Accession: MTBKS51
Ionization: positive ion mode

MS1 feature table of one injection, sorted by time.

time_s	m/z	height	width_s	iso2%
950	375.271	3.3e1	5	-
951	565.540	1.1e2	4	-
951	581.576	9.6e1	19	-
951	495.463	9.1e1	15	-
951	449.383	7.9e1	6	-
951	450.401	6.5e1	6	-
951	393.317	4.7e1	14	-
951	336.292	4.6e1	9	-
951	389.288	3.3e1	4	-
951	594.587	1.2e2	11	-
951	410.926	9.5e1	6	-
951	589.547	9.1e1	6	-
951	610.619	8.8e1	14	-
951	636.638	8.3e1	3	-
951	397.219	8.2e1	7	-
951	650.648	8.2e1	5	-
951	451.391	8.0e1	10	-
951	568.481	7.8e1	4	-
951	489.412	6.5e1	5	-
951	363.272	6.2e1	3	-
951	641.558	5.5e1	4	-
951	365.286	5.5e1	7	-
951	291.253	5.4e1	16	-
951	217.105	4.7e1	9	-
951	730.553	4.6e1	5	-
951	353.292	4.5e1	3	-
952	561.506	1.0e2	8	-
952	656.572	8.9e1	7	-
952	746.561	8.8e1	8	-
952	391.289	7.8e1	18	-
952	684.599	7.6e1	10	-
952	621.600	6.2e1	4	-
952	609.605	5.7e1	9	-
952	351.270	4.5e1	6	-
952	402.293	3.9e1	7	-
952	669.585	3.9e1	5	-
952	774.603	3.7e1	5	-
952	542.571	3.6e1	4	-
952	523.495	1.3e2	5	-
952	571.471	1.1e2	7	-
952	498.502	1.1e2	38	-
952	499.405	8.2e1	4	-
952	379.309	8.1e1	12	-
952	515.421	7.8e1	10	-
952	421.347	7.6e1	6	-
952	644.616	6.1e1	10	-
952	541.443	6.0e1	6	-
952	394.344	5.9e1	15	-
952	569.474	5.2e1	8	-
952	486.489	5.2e1	5	-
952	365.290	5.2e1	12	-
952	610.187	4.1e1	2	-
952	927.241	3.6e1	7	-
952	704.541	3.4e1	4	-
953	438.384	1.1e2	27	-
953	598.528	1.0e2	7	-
953	465.406	9.7e1	19	-
953	477.414	8.7e1	6	-
953	502.431	6.2e1	5	-
953	660.506	5.9e1	7	-
953	472.378	5.7e1	3	-
953	431.336	4.8e1	4	-
953	760.574	4.7e1	8	-
953	407.932	3.8e1	6	-
953	410.354	1.2e2	22	-
953	401.288	1.2e2	26	-
953	436.378	8.9e1	8	-
953	366.322	8.4e1	5	-
953	616.475	6.8e1	6	-
953	462.400	6.3e1	20	-
953	409.356	5.5e1	4	-
953	716.562	4.8e1	3	-
953	514.536	4.0e1	8	-
954	531.451	1.0e2	6	-
954	613.523	8.2e1	3	-
954	662.651	7.6e1	4	-
954	408.359	7.3e1	8	-
954	461.381	6.9e1	19	-
954	371.278	5.2e1	6	-
954	533.356	5.1e1	3	-
954	486.387	4.8e1	3	-
954	511.387	4.5e1	7	-
954	751.528	3.6e1	4	-
954	494.817	3.3e1	11	-
954	480.441	1.1e2	7	-
954	504.446	1.1e2	18	-
954	593.567	1.0e2	6	-
954	141.985	9.0e1	15	-
954	481.443	8.7e1	18	-
954	182.964	8.1e1	6	-
954	470.462	7.1e1	12	-
954	660.648	6.1e1	2	-
954	582.483	4.9e1	5	-
954	322.290	4.0e1	3	-
954	145.959	3.8e1	3	-
955	558.496	1.1e2	15	-
955	702.542	9.7e1	10	-
955	629.536	7.8e1	13	-
955	617.576	6.8e1	10	-
955	596.509	6.4e1	8	-
955	367.306	6.0e1	5	-
955	583.607	3.8e1	5	-
955	618.596	1.2e2	5	-
955	533.473	9.5e1	8	-
955	634.624	9.5e1	10	-
955	544.470	8.9e1	7	-
955	447.362	8.6e1	22	-
955	486.395	7.3e1	4	-
955	471.363	6.0e1	14	-
955	644.489	5.6e1	9	-
955	513.530	4.1e1	5	-
955	756.636	3.8e1	7	-
956	588.539	1.3e2	4	-
956	401.285	1.2e2	5	-
956	335.275	1.0e2	8	-
956	433.350	8.7e1	38	-
956	648.630	8.4e1	18	-
956	601.549	7.8e1	5	-
956	555.574	5.4e1	4	-
956	690.688	5.3e1	12	-
956	686.525	4.5e1	5	-
956	354.286	4.4e1	5	-
956	486.498	4.2e1	11	-
956	389.282	3.9e1	5	-
956	537.514	1.2e2	17	-
956	495.468	9.1e1	3	-
956	605.571	8.7e1	5	-
956	499.392	6.9e1	5	-
956	484.488	6.3e1	5	-
956	676.668	4.9e1	3	-
956	353.295	4.8e1	4	-
956	444.339	3.7e1	9	-
956	327.253	3.4e1	4	-
957	608.597	1.3e2	6	-
957	565.544	1.2e2	2	-
957	656.558	8.5e1	6	-
957	493.451	8.1e1	4	-
957	450.390	7.5e1	5	-
957	397.340	5.4e1	4	-
957	393.320	5.3e1	19	-
957	419.334	5.3e1	4	-
957	668.596	5.0e1	4	-
957	355.290	4.9e1	13	-
957	610.510	4.6e1	6	-
957	367.318	4.5e1	4	-
957	466.416	1.1e2	4	-
957	646.622	9.1e1	22	-
957	443.344	8.8e1	5	-
957	464.406	7.6e1	7	-
957	146.983	6.9e1	45	-
957	569.571	6.0e1	6	-
958	466.425	1.2e2	12	-
958	509.476	1.0e2	13	-
958	423.359	1.0e2	5	-
958	518.461	1.0e2	12	-
958	511.491	9.6e1	9	-
958	479.427	9.5e1	35	-
958	545.470	9.2e1	10	-
958	583.497	6.8e1	5	-
958	658.626	5.5e1	4	-
958	790.604	5.0e1	8	-
958	678.697	4.4e1	6	-
958	145.956	4.3e1	15	-
958	678.260	4.0e1	24	-
958	472.369	3.9e1	5	-
958	589.441	3.7e1	6	-
958	438.383	1.2e2	10	-
958	506.465	1.2e2	8	-
958	512.410	1.1e2	16	-
958	622.624	9.8e1	25	-
958	543.449	8.5e1	11	-
958	436.381	8.5e1	12	-
958	443.335	8.2e1	19	-
958	619.583	8.2e1	7	-
958	464.417	7.3e1	7	-
958	511.412	5.3e1	4	-
958	706.711	4.4e1	6	-
958	610.188	4.1e1	6	-
958	142.990	3.3e1	5	-
959	551.527	1.2e2	15	-
959	587.512	9.9e1	6	-
959	366.317	9.6e1	10	-
959	491.430	9.5e1	20	-
959	530.452	8.6e1	9	-
959	672.534	7.7e1	9	-
959	478.438	7.5e1	2	-
959	640.571	6.4e1	8	-
959	513.519	4.5e1	7	-
959	568.576	1.2e2	10	-
959	396.341	1.0e2	4	-
959	495.458	9.1e1	9	-
959	547.498	8.3e1	6	-
959	483.462	7.8e1	6	-
959	610.629	7.7e1	8	-
959	674.648	6.7e1	10	-
959	555.458	5.8e1	6	-
959	655.588	5.5e1	4	-
959	660.474	4.4e1	4	-
959	715.193	3.6e1	8	-
960	553.539	1.0e2	9	-
960	502.421	7.3e1	12	-
960	617.580	6.2e1	9	-
960	516.434	6.1e1	4	-
960	394.347	5.8e1	6	-
960	617.471	5.4e1	5	-
960	582.472	4.6e1	6	-
960	322.301	3.8e1	10	-
960	597.619	3.7e1	9	-
960	634.618	1.0e2	8	-
960	632.606	9.1e1	3	-
960	461.374	8.3e1	5	-
960	585.491	8.1e1	5	-
960	473.370	8.0e1	4	-
960	561.517	7.3e1	2	-
960	541.448	5.9e1	7	-
960	625.527	5.9e1	4	-
960	149.025	5.8e1	62	-
960	354.292	5.2e1	4	-
960	707.500	4.9e1	12	-
960	349.289	4.7e1	6	-
960	456.445	4.5e1	8	-
960	336.296	4.4e1	5	-
961	410.350	1.3e2	5	-
961	507.463	1.1e2	16	-
961	582.590	1.1e2	10	-
961	612.533	9.3e1	8	-
961	613.522	8.9e1	5	-
961	408.356	6.9e1	3	-
961	423.353	1.1e2	35	-
961	598.524	1.1e2	8	-
961	519.459	9.2e1	7	-
961	451.393	8.8e1	5	-
961	476.417	7.3e1	22	-
961	499.401	7.3e1	4	-
961	658.621	6.0e1	3	-
961	377.308	5.8e1	4	-
961	528.540	5.4e1	7	-
961	444.359	4.6e1	4	-
961	245.882	3.3e1	7	-
962	594.596	1.1e2	7	-
962	411.355	8.5e1	6	-
962	493.443	8.4e1	10	-
962	596.611	8.3e1	12	-
962	527.541	5.2e1	9	-
962	389.281	4.2e1	4	-
962	452.401	1.2e2	15	-
962	544.483	8.8e1	8	-
962	421.353	7.4e1	11	-
962	623.627	5.9e1	8	-
962	409.351	5.6e1	8	-
963	563.515	1.3e2	5	-
963	549.515	1.2e2	6	-
963	579.556	1.1e2	24	-
963	636.633	9.5e1	15	-
963	607.580	9.1e1	4	-
963	585.498	8.5e1	5	-
963	182.965	7.1e1	11	-
963	700.559	6.4e1	4	-
963	621.618	6.0e1	5	-
963	486.390	5.2e1	5	-
963	684.206	3.2e1	16	-
963	630.594	9.1e1	14	-
963	513.418	8.0e1	13	-
963	595.595	6.1e1	4	-
963	672.639	5.5e1	13	-
963	645.616	3.7e1	4	-
963	499.511	3.3e1	3	-
964	601.512	1.0e2	4	-
964	533.474	9.9e1	5	-
964	539.530	9.4e1	5	-
964	463.396	9.3e1	11	-
964	603.560	9.3e1	5	-
964	632.613	8.9e1	4	-
964	662.652	8.5e1	16	-
964	473.361	8.1e1	4	-
964	446.349	6.5e1	6	-
964	555.560	6.0e1	6	-
964	542.568	5.2e1	8	-
964	389.290	5.1e1	14	-
964	667.566	3.7e1	4	-
964	383.322	3.5e1	3	-
964	573.474	1.2e2	3	-
964	518.465	1.0e2	12	-
964	634.629	9.6e1	7	-
964	650.643	8.7e1	8	-
964	544.475	8.5e1	9	-
964	684.602	7.5e1	5	-
964	541.433	6.8e1	5	-
964	641.560	6.8e1	3	-
964	663.469	6.4e1	8	-
964	407.339	6.2e1	9	-
964	291.256	5.1e1	8	-
964	336.302	5.1e1	5	-
964	398.372	4.2e1	5	-
964	704.699	3.9e1	6	-
964	375.275	3.4e1	4	-
965	466.420	1.2e2	6	-
965	559.478	1.1e2	5	-
965	567.567	9.4e1	14	-
965	519.459	9.2e1	9	-
965	379.308	8.8e1	5	-
965	273.169	7.3e1	20	-
965	462.394	6.8e1	8	-
965	484.488	5.9e1	9	-
965	367.309	5.5e1	5	-
965	511.393	4.4e1	4	-
965	195.122	3.9e1	22	-
965	666.589	3.6e1	6	-
965	375.264	3.5e1	5	-
965	760.589	3.5e1	3	-
965	535.498	1.2e2	26	-
965	357.262	1.2e2	34	-
965	589.538	9.8e1	11	-
965	681.454	8.7e1	5	-
965	619.578	7.8e1	6	-
965	652.657	6.0e1	5	-
965	419.334	5.6e1	8	-
965	353.292	5.5e1	8	-
965	349.285	4.9e1	3	-
965	697.604	4.2e1	6	-
965	382.331	4.2e1	4	-
965	795.572	4.0e1	3	-
965	927.253	3.3e1	6	-
966	426.394	1.0e2	5	-
966	477.406	9.6e1	25	-
966	512.515	9.6e1	21	-
966	545.464	9.6e1	3	-
966	610.617	8.6e1	18	-
966	453.405	8.5e1	5	-
966	533.383	8.2e1	7	-
966	385.278	5.1e1	6	-
966	682.615	5.1e1	7	-
966	338.338	4.9e1	10	-
966	499.497	4.6e1	4	-
966	661.484	4.3e1	6	-
966	565.543	1.1e2	15	-
966	561.505	1.1e2	6	-
966	480.438	1.0e2	5	-
966	605.562	1.0e2	3	-
966	591.558	1.0e2	11	-
966	449.383	9.0e1	14	-
966	461.379	8.9e1	10	-
966	459.348	8.6e1	3	-
966	450.393	8.3e1	3	-
966	515.422	8.2e1	5	-
966	439.398	6.3e1	5	-
966	661.637	5.2e1	4	-
966	541.554	4.8e1	6	-
966	383.328	4.1e1	6	-
967	549.506	1.3e2	11	-
967	620.603	1.2e2	34	-
967	475.399	9.5e1	13	-
967	481.439	9.0e1	2	-
967	626.569	7.6e1	8	-
967	559.498	7.3e1	6	-
967	422.372	6.5e1	4	-
967	641.539	6.3e1	6	-
967	457.353	6.1e1	6	-
967	668.596	5.9e1	5	-
967	497.482	5.7e1	6	-
967	655.568	5.1e1	4	-
967	747.575	4.8e1	4	-
967	704.526	3.9e1	4	-
967	658.513	1.3e2	6	-
967	504.449	8.0e1	3	-
967	568.472	7.4e1	4	-
967	790.586	4.8e1	6	-
967	710.633	4.6e1	4	-
967	458.359	3.9e1	12	-
967	485.490	3.4e1	11	-
968	571.466	1.2e2	6	-
968	563.523	1.2e2	7	-
968	527.433	9.1e1	14	-
968	503.429	7.7e1	4	-
968	377.304	7.0e1	4	-
968	415.304	6.6e1	4	-
968	371.286	6.0e1	7	-
968	581.564	1.1e2	8	-
968	557.465	9.0e1	14	-
968	439.390	7.1e1	4	-
968	313.239	6.8e1	33	-
968	436.387	6.7e1	5	-
968	470.466	5.6e1	5	-
968	429.316	5.6e1	5	-
968	336.292	5.1e1	4	-
968	629.486	5.0e1	3	-
968	514.529	3.7e1	8	-
969	571.477	1.1e2	18	-
969	487.379	1.1e2	14	-
969	587.503	9.3e1	5	-
969	447.361	9.2e1	16	-
969	451.400	8.6e1	4	-
969	499.399	8.4e1	14	-
969	353.286	7.4e1	13	-
969	497.473	6.5e1	4	-
969	685.577	6.0e1	5	-
969	469.352	5.3e1	5	-
969	726.632	5.2e1	7	-
969	555.571	4.7e1	4	-
970	540.544	1.2e2	11	-
